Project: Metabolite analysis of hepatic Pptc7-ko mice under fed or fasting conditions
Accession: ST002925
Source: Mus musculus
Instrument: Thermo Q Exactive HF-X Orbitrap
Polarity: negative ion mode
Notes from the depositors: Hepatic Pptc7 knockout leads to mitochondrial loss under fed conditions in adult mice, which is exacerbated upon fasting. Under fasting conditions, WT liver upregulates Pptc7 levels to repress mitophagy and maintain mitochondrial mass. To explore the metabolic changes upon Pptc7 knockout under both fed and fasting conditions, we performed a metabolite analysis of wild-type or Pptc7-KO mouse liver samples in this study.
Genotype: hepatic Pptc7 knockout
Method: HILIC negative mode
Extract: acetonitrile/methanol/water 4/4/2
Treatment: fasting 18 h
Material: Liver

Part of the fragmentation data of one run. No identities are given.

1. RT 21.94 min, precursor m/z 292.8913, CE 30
-----
[292.891,247]
[274.881,999]
[232.924,159]
-----

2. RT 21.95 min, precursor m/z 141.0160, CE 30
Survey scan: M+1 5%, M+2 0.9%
-----
[141.020,710]
[107.046,178]
[93.885,165]
[87.868,180]
[80.069,182]
[59.013,999]
-----

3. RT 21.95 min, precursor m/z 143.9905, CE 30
-----
[135.849,431]
[61.987,999]
-----

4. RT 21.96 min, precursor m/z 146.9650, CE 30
-----
[135.910,66]
[119.358,63]
[102.535,61]
[67.376,60]
[67.082,62]
[61.987,999]
-----

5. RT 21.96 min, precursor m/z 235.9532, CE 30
-----
[61.987,999]
-----

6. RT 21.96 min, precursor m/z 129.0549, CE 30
-----
[108.985,724]
[108.168,999]
[72.592,809]
[60.121,665]
[52.674,942]
[52.575,701]
-----

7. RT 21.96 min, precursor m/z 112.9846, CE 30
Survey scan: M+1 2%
-----
[112.984,90]
[68.995,999]
-----

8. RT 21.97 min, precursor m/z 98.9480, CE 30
-----
[98.948,999]
[82.953,12]
[59.013,11]
-----

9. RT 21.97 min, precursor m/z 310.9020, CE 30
-----
[292.891,561]
[274.881,999]
-----

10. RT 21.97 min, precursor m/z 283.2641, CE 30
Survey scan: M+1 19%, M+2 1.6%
-----
[283.264,999]
[282.956,10]
-----

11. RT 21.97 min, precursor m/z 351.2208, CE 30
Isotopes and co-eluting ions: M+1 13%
-----
[332.844,100]
[314.873,60]
[292.891,171]
[274.881,148]
[269.212,77]
[255.233,999]
[116.928,217]
-----

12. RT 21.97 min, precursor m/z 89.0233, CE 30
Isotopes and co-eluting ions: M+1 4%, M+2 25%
-----
[89.023,999]
[87.008,22]
[75.919,11]
[71.013,21]
[62.002,11]
-----

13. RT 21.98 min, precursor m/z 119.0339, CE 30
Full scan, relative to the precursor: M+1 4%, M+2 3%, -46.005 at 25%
-----
[119.032,999]
[94.894,540]
[85.080,507]
[79.095,436]
-----

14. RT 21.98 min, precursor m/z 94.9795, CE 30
-----
[94.980,328]
[76.969,999]
-----

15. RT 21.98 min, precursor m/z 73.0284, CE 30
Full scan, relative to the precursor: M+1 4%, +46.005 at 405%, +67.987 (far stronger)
-----
[73.070,5]
[73.068,8]
[73.028,999]
[72.992,7]
[72.988,11]
-----

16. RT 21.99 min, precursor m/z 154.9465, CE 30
-----
[154.947,116]
[59.013,999]
-----

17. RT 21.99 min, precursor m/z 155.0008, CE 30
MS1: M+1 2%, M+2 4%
-----
[59.013,999]
-----

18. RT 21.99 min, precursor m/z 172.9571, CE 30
-----
[172.957,140]
[154.947,999]
-----

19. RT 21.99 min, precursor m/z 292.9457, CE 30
-----
[274.881,999]
[232.924,151]
-----

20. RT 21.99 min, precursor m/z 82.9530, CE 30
-----
[82.953,999]
[66.958,38]
-----

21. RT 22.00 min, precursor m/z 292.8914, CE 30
-----
[292.891,253]
[274.881,999]
[232.924,162]
-----

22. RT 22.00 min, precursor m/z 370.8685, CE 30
-----
[370.868,999]
[352.858,140]
[292.891,11]
[274.880,16]
-----

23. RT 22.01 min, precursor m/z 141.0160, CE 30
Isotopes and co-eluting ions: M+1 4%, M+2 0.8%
-----
[141.020,719]
[103.505,156]
[85.884,190]
[73.149,156]
[67.101,132]
[59.013,999]
[50.458,123]
-----

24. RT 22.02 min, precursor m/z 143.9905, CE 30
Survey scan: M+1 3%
-----
[121.104,506]
[117.933,367]
[77.044,409]
[71.054,373]
[67.053,356]
[61.987,999]
-----

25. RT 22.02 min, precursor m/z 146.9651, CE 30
-----
[133.449,61]
[113.685,65]
[102.907,60]
[102.562,71]
[97.145,57]
[88.826,68]
[64.972,62]
[61.987,999]
[56.869,64]
[56.669,72]
-----

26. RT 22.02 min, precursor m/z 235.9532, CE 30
-----
[61.987,999]
-----

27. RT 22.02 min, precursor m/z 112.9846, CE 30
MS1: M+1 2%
-----
[112.985,103]
[68.995,999]
-----

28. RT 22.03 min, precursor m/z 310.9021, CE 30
-----
[292.891,572]
[274.881,999]
-----

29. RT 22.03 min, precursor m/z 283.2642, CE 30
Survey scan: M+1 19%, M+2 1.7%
-----
[283.264,999]
[282.955,6]
-----

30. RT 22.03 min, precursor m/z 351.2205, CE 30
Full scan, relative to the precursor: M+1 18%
-----
[332.845,99]
[314.873,131]
[292.891,305]
[274.881,384]
[269.212,53]
[255.233,999]
[116.928,143]
-----

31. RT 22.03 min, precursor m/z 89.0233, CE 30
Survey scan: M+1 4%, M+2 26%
-----
[89.023,999]
[87.007,15]
[83.942,10]
[74.905,13]
[71.013,27]
-----

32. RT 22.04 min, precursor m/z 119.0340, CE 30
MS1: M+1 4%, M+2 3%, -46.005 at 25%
-----
[93.042,561]
[79.956,999]
[75.082,609]
[61.987,813]
-----

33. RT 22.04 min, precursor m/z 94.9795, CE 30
-----
[94.980,354]
[76.969,999]
-----

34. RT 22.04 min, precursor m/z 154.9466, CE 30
-----
[154.947,113]
[59.013,999]
-----

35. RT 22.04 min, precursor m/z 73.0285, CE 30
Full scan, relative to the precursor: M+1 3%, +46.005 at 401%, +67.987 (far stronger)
-----
[73.068,7]
[73.028,999]
[72.992,8]
[72.988,5]
-----

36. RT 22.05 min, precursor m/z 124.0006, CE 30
-----
[85.883,112]
[79.956,999]
-----

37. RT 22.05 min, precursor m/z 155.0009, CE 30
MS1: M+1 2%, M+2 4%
-----
[59.013,999]
-----

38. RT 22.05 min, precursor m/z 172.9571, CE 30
-----
[172.957,141]
[154.947,999]
-----

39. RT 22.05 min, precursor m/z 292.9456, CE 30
-----
[274.881,999]
[232.924,151]
-----

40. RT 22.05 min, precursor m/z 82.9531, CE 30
-----
[82.953,999]
[66.958,41]
-----

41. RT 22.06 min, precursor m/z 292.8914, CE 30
-----
[292.891,246]
[274.881,999]
[232.924,144]
-----

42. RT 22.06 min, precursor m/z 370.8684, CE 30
-----
[370.868,999]
[352.858,317]
[274.880,15]
-----

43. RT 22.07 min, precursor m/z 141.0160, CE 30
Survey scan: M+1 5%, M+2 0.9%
-----
[141.020,605]
[121.103,136]
[91.992,125]
[59.013,999]
-----

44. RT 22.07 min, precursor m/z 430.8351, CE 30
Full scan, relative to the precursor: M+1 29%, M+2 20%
-----
[412.825,999]
-----

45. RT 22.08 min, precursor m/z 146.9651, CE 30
-----
[145.336,51]
[127.352,49]
[118.672,55]
[108.549,53]
[97.287,48]
[61.987,999]
-----

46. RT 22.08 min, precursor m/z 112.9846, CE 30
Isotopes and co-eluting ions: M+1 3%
-----
[112.985,77]
[68.995,999]
-----

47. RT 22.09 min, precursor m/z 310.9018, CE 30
-----
[292.891,579]
[274.881,999]
-----

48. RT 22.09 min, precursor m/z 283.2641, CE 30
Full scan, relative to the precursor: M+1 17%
-----
[283.264,999]
[283.111,9]
-----

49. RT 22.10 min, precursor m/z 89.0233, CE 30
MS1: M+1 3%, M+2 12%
-----
[89.023,999]
[87.008,20]
[77.019,12]
[71.013,27]
[53.944,11]
[53.943,10]
-----

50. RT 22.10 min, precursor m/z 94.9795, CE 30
-----
[94.980,281]
[76.969,999]
-----

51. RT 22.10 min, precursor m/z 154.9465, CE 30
-----
[154.946,279]
[59.013,999]
-----

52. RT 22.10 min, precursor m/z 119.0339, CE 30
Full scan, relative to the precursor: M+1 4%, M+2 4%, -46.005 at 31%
-----
[101.923,916]
[61.987,999]
[57.904,679]
-----

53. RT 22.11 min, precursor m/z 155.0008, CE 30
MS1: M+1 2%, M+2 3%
-----
[59.013,999]
-----

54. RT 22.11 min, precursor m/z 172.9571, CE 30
-----
[172.957,135]
[154.946,999]
-----

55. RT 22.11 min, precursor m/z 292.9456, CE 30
-----
[274.881,999]
[232.924,125]
-----

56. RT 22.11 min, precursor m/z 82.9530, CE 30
-----
[82.953,999]
[66.958,40]
-----

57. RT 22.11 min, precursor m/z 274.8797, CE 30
-----
[274.881,999]
[232.924,12]
-----

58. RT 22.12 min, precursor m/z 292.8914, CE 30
-----
[292.891,251]
[274.881,999]
[232.924,135]
-----

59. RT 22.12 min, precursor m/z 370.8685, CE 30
-----
[370.868,999]
[352.858,966]
-----

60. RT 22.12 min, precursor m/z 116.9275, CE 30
-----
[116.927,999]
[99.925,97]
[73.028,9]
-----

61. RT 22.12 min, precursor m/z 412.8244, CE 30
-----
[412.825,999]
-----

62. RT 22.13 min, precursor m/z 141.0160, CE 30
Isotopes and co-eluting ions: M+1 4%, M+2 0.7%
-----
[141.020,518]
[59.013,999]
[54.006,77]
[52.056,83]
-----

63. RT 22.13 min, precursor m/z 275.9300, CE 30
-----
[232.924,999]
[214.914,45]
-----

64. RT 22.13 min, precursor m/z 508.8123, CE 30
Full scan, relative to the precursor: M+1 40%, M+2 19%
-----
[508.813,999]
[490.802,364]
[412.825,41]
-----

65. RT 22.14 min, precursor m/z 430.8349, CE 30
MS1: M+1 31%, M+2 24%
-----
[412.825,999]
-----

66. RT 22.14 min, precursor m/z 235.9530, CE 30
-----
[217.909,322]
[61.987,999]
-----

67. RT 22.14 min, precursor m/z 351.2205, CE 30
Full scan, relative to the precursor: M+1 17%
-----
[292.891,68]
[274.881,75]
[255.233,999]
-----

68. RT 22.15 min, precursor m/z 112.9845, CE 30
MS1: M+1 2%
-----
[112.984,78]
[68.995,999]
-----

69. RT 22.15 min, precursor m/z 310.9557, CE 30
-----
[292.891,551]
[274.881,999]
-----

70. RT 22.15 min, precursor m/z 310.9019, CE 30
-----
[292.891,582]
[274.881,999]
-----

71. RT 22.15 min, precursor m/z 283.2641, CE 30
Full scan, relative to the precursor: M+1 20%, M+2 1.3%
-----
[283.264,999]
[283.111,10]
[282.955,7]
-----

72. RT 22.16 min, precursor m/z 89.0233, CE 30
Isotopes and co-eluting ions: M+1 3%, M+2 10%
-----
[89.023,999]
[71.013,26]
[61.995,12]
[60.974,11]
-----

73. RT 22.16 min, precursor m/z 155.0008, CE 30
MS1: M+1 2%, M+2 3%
-----
[59.013,999]
-----

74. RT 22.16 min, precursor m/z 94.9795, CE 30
-----
[94.980,297]
[76.969,999]
-----

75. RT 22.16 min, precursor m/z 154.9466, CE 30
-----
[154.947,289]
[59.013,999]
-----

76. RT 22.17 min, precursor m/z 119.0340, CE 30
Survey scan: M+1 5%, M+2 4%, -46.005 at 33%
-----
[119.024,748]
[118.931,223]
[118.926,999]
[118.917,334]
-----

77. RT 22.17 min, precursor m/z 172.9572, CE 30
-----
[172.957,126]
[154.947,999]
-----

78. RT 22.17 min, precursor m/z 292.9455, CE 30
-----
[274.881,999]
[232.924,117]
-----

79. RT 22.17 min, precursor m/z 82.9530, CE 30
-----
[82.953,999]
[66.958,35]
-----

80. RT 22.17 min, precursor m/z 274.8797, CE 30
-----
[274.881,999]
[232.924,13]
-----

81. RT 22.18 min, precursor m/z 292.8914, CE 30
-----
[292.891,246]
[274.881,999]
[232.924,118]
-----

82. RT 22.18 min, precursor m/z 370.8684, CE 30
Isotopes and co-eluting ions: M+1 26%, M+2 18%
-----
[370.868,999]
[352.858,999]
-----

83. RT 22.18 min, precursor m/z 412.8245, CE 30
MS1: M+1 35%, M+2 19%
-----
[412.825,999]
[412.282,6]
-----

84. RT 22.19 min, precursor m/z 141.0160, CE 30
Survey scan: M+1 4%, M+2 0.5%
-----
[141.020,505]
[71.921,138]
[63.954,128]
[59.889,129]
[59.013,999]
[57.942,128]
-----

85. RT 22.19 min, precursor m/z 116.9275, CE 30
-----
[116.928,999]
[99.925,109]
[73.028,10]
-----

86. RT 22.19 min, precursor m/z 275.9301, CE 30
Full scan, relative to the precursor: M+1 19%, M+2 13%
-----
[232.924,999]
[214.914,41]
-----

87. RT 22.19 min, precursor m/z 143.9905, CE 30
-----
[121.108,255]
[101.088,191]
[61.987,999]
-----

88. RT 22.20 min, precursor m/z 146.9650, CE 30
-----
[128.249,49]
[119.346,52]
[107.543,49]
[101.256,55]
[78.099,53]
[76.975,55]
[61.987,999]
-----

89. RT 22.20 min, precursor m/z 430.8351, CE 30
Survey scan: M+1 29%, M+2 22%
-----
[412.825,999]
-----

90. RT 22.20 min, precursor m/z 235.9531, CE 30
-----
[217.909,365]
[61.987,999]
-----

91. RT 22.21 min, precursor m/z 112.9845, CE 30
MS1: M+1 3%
-----
[112.984,79]
[68.995,999]
-----

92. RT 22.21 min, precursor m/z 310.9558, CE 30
-----
[292.891,552]
[274.881,999]
-----

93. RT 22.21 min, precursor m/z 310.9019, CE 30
-----
[292.891,559]
[274.881,999]
-----

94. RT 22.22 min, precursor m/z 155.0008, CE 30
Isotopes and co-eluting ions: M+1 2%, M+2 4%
-----
[59.013,999]
-----

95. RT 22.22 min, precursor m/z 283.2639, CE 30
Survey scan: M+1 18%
-----
[283.264,999]
[283.111,8]
-----

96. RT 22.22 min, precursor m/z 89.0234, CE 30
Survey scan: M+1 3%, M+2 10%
-----
[89.023,999]
[87.008,19]
[71.013,26]
[59.963,12]
[52.951,12]
-----

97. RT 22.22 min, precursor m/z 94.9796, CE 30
-----
[94.980,290]
[76.969,999]
-----

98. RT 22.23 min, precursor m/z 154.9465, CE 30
-----
[154.946,263]
[59.013,999]
-----

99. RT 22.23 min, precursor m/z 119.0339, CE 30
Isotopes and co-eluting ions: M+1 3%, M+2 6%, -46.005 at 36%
-----
[107.996,602]
[61.987,999]
[56.023,580]
-----

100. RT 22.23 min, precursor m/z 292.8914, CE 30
-----
[292.891,233]
[274.881,999]
[232.924,121]
-----

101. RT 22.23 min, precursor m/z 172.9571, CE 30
-----
[172.957,136]
[154.947,999]
-----

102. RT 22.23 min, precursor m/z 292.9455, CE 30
-----
[274.881,999]
[232.924,111]
-----

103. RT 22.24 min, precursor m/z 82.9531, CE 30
-----
[82.953,999]
[66.958,41]
-----

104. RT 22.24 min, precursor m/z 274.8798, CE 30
-----
[274.881,999]
[232.924,13]
-----

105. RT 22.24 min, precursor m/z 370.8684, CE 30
-----
[370.868,999]
[352.858,882]
-----

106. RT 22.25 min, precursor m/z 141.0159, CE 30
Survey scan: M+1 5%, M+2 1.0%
-----
[141.020,501]
[135.837,109]
[109.031,99]
[92.054,102]
[59.013,999]
-----

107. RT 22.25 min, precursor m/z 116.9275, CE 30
-----
[116.927,999]
[99.925,98]
[73.028,8]
-----

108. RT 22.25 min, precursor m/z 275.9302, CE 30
-----
[232.924,999]
[214.914,43]
-----

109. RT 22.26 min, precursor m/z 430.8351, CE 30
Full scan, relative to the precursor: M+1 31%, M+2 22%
-----
[412.825,999]
-----

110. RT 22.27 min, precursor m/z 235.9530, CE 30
-----
[217.909,333]
[61.987,999]
-----

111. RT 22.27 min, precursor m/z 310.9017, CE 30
-----
[292.891,545]
[274.881,999]
-----

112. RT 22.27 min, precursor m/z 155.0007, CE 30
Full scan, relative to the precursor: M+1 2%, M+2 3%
-----
[59.013,999]
-----

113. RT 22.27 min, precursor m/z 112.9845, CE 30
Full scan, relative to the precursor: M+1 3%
-----
[112.985,99]
[68.995,999]
-----

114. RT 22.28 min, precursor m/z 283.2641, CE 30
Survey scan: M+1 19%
-----
[283.264,999]
[283.110,8]
[282.958,5]
-----

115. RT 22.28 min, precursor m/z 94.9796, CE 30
-----
[94.980,303]
[76.969,999]
-----

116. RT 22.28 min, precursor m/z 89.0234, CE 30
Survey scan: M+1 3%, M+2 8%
-----
[89.023,999]
[87.008,27]
[79.977,11]
[71.013,27]
[65.013,11]
-----

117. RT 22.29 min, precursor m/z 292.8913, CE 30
-----
[292.891,231]
[274.881,999]
[232.924,125]
-----

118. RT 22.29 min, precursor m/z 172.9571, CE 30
-----
[172.957,133]
[154.946,999]
-----
